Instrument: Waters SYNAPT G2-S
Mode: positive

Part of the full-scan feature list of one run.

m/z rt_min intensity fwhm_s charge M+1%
349.115 5.78 4.5e2 7 - -
221.128 5.80 9.8e2 13 - -
550.626 5.80 6.5e2 27 - -
355.261 5.80 5.1e2 3 - -
423.200 5.80 4.7e2 19 - -
242.102 5.80 4.7e2 10 - -
230.247 5.80 4.3e2 19 - -
132.101 5.82 1.5e3 7 - -
254.111 5.82 8.9e2 3 - -
181.037 5.82 8.4e2 17 - -
146.081 5.82 5.9e2 8 - -
209.128 5.82 5.1e2 16 - -
381.172 5.82 4.7e2 10 - -
114.091 5.82 4.6e2 7 - -
705.375 5.82 4.6e2 6 - -
402.123 5.82 3.7e2 9 - -
239.138 5.83 8.8e2 7 - -
397.146 5.83 5.1e2 4 - -
217.104 5.83 4.1e2 19 - -
182.189 5.83 3.8e2 9 - -
197.128 5.83 3.7e2 7 - -
171.149 5.83 3.5e2 7 - -
486.501 5.85 1.6e3 114 - -
279.169 5.85 8.4e2 9 - -
134.096 5.85 7.4e2 5 - -
166.066 5.85 4.4e2 22 - -
269.109 5.85 4.3e2 7 - -
224.091 5.87 1.2e3 9 - -
249.023 5.87 1.2e3 6 - -
189.087 5.87 8.3e2 19 - -
208.169 5.87 5.5e2 36 - -
264.998 5.87 5.0e2 6 - -
227.042 5.88 7.6e2 4 - -
194.042 5.88 5.8e2 5 - -
161.110 5.88 4.8e2 15 - -
326.377 5.88 4.1e2 47 - -
219.112 5.88 3.6e2 13 - -
110.071 5.90 1.6e3 6 - -
152.081 5.90 1.2e3 5 - -
515.535 5.90 1.0e3 32 - -
156.077 5.90 1.0e3 8 - -
220.069 5.90 6.7e2 5 - -
180.077 5.90 6.4e2 6 - -
269.124 5.90 4.9e2 10 - -
387.159 5.90 3.7e2 7 - -
515.534 5.92 1.0e3 14 - -
195.113 5.92 4.5e2 17 - -
187.045 5.95 1.2e3 16 - -
342.054 5.95 6.3e2 8 1 25
203.018 5.95 4.8e2 7 - -
346.052 5.95 4.2e2 8 - -
687.191 5.95 4.0e2 13 - -
252.158 5.96 7.3e2 10 - -
196.095 5.96 4.4e2 17 - -
268.299 5.98 1.1e3 66 - -
242.157 5.98 9.4e2 40 - -
282.180 5.98 5.6e2 7 - -
104.070 5.98 4.0e2 14 - -
125.070 5.98 3.9e2 19 - -
214.117 6.00 6.0e2 5 - -
413.122 6.00 5.2e2 5 - -
153.040 6.00 4.2e2 4 - -
688.196 6.00 3.6e2 6 - -
833.237 6.02 1.3e3 16 - -
200.102 6.02 1.1e3 4 - -
280.164 6.02 6.9e2 16 - -
835.234 6.02 6.1e2 41 - -
127.050 6.02 5.6e2 3 - -
315.081 6.02 4.6e2 4 - -
382.049 6.03 1.4e3 9 1 24
267.134 6.03 6.7e2 8 - -
168.065 6.03 4.4e2 8 - -
299.108 6.03 4.2e2 7 - -
200.010 6.05 1.5e3 5 - -
398.023 6.05 1.5e3 7 1 29
697.144 6.05 1.1e3 4 - -
159.028 6.05 8.9e2 4 - -
144.044 6.05 8.0e2 4 - -
413.998 6.05 6.9e2 5 - -
116.049 6.05 5.0e2 4 - -
719.123 6.05 4.5e2 4 - -
158.117 6.05 4.1e2 21 - -
762.219 6.05 3.6e2 16 - -
241.129 6.07 1.6e3 20 1 17
227.139 6.07 3.5e2 15 - -
240.095 6.08 1.2e3 6 - -
281.097 6.08 5.9e2 8 - -
256.069 6.08 5.1e2 7 - -
155.081 6.10 1.1e3 10 - -
280.166 6.10 6.2e2 6 - -
256.164 6.10 4.6e2 6 - -
184.094 6.10 3.5e2 6 - -
290.148 6.12 1.2e3 10 - -
335.106 6.14 3.7e2 9 - -
198.123 6.14 3.4e2 7 - -
113.023 6.15 1.2e3 4 - -
309.094 6.15 9.6e2 6 - -
229.128 6.15 8.3e2 5 - -
335.097 6.15 8.1e2 17 - -
253.128 6.15 6.3e2 4 - -
311.036 6.15 5.2e2 4 - -
319.134 6.15 4.6e2 10 - -
275.160 6.15 3.8e2 13 - -
687.208 6.15 3.4e2 18 - -
334.175 6.17 1.1e3 16 1 15
167.070 6.17 5.0e2 7 - -
219.047 6.17 4.9e2 10 - -
283.139 6.19 1.2e3 7 - -
170.032 6.19 5.8e2 9 - -
266.157 6.19 4.0e2 5 - -
263.145 6.22 6.9e2 16 - -
261.122 6.22 6.8e2 6 - -
266.151 6.22 6.4e2 9 - -
257.002 6.22 5.6e2 15 - -
168.051 6.22 5.4e2 8 - -
290.124 6.22 5.0e2 15 - -
241.029 6.22 4.1e2 11 - -
475.039 6.22 3.6e2 7 - -
279.134 6.23 9.8e2 11 - -
351.066 6.23 3.6e2 25 - -
194.117 6.25 1.0e3 11 - -
164.070 6.25 8.7e2 10 - -
189.123 6.25 4.8e2 3 - -
271.059 6.27 1.0e3 8 - -
224.090 6.27 5.9e2 5 - -
211.143 6.27 4.8e2 11 - -
448.093 6.27 4.5e2 12 - -
265.154 6.28 1.5e3 9 - -
251.138 6.28 1.0e3 12 - -
343.062 6.28 4.5e2 5 - -
241.269 6.28 3.5e2 7 - -
319.125 6.30 1.3e3 12 - -
335.093 6.30 4.6e2 6 - -
239.139 6.30 4.6e2 4 - -
134.096 6.30 4.2e2 5 - -
154.133 6.32 5.0e2 7 - -
592.295 6.35 5.1e2 8 1 38
125.021 6.35 3.7e2 10 - -
136.048 6.37 6.4e2 5 - -
174.123 6.37 5.5e2 8 - -
114.066 6.37 5.1e2 18 - -
264.159 6.39 7.6e2 7 - -
203.138 6.40 1.5e3 6 - -
100.075 6.40 7.7e2 6 - -
388.392 6.40 6.1e2 17 - -
152.070 6.40 4.8e2 5 - -
260.122 6.40 3.4e2 7 - -
118.086 6.42 8.6e2 5 - -
168.065 6.44 4.8e2 8 - -
192.122 6.44 4.7e2 11 - -
244.128 6.44 4.5e2 8 - -
310.175 6.44 4.1e2 18 - -
745.263 6.44 3.6e2 9 1 42
168.050 6.46 6.8e2 7 - -
266.154 6.46 4.7e2 5 - -
141.065 6.46 4.0e2 11 - -
338.086 6.48 9.1e2 11 - -
189.087 6.48 6.5e2 6 - -
279.093 6.48 6.1e2 72 - -
346.220 6.48 4.8e2 9 - -
242.149 6.48 4.6e2 7 - -
316.211 6.48 3.9e2 8 - -
238.143 6.50 5.7e2 13 - -
188.164 6.50 3.7e2 9 - -
301.150 6.52 1.7e3 9 1 12
190.143 6.52 1.7e3 9 - -
180.102 6.54 1.1e3 12 - -
243.145 6.54 6.0e2 8 - -
335.109 6.54 5.1e2 6 - -
762.215 6.54 4.8e2 38 - -
281.114 6.54 4.1e2 9 - -
148.097 6.54 4.0e2 15 - -
181.099 6.54 4.0e2 9 - -
834.225 6.55 5.7e2 8 - -
144.113 6.55 5.6e2 13 - -
194.117 6.57 1.6e3 7 1 13
319.125 6.57 1.5e3 6 - -
279.132 6.57 1.0e3 7 - -
335.100 6.57 5.7e2 10 - -
283.137 6.57 4.7e2 9 - -
256.133 6.57 3.7e2 5 - -
118.061 6.59 1.7e3 13 - -
164.070 6.59 1.1e3 6 - -
271.059 6.59 6.6e2 5 - -
220.100 6.59 4.5e2 9 - -
128.070 6.59 3.6e2 8 - -
448.059 6.60 7.2e2 6 - -
410.103 6.60 6.2e2 8 - -
383.083 6.60 4.2e2 7 - -
432.085 6.62 8.9e2 8 - -
335.072 6.62 7.9e2 7 1 16
167.069 6.62 5.6e2 6 - -
313.138 6.62 4.1e2 14 - -
111.055 6.64 1.1e3 5 - -
344.206 6.64 9.9e2 7 1 22
231.157 6.64 3.7e2 11 - -
611.182 6.66 6.4e2 78 - -
307.077 6.66 4.0e2 9 - -
259.091 6.69 1.5e3 6 1 9
833.237 6.69 1.4e3 32 - -
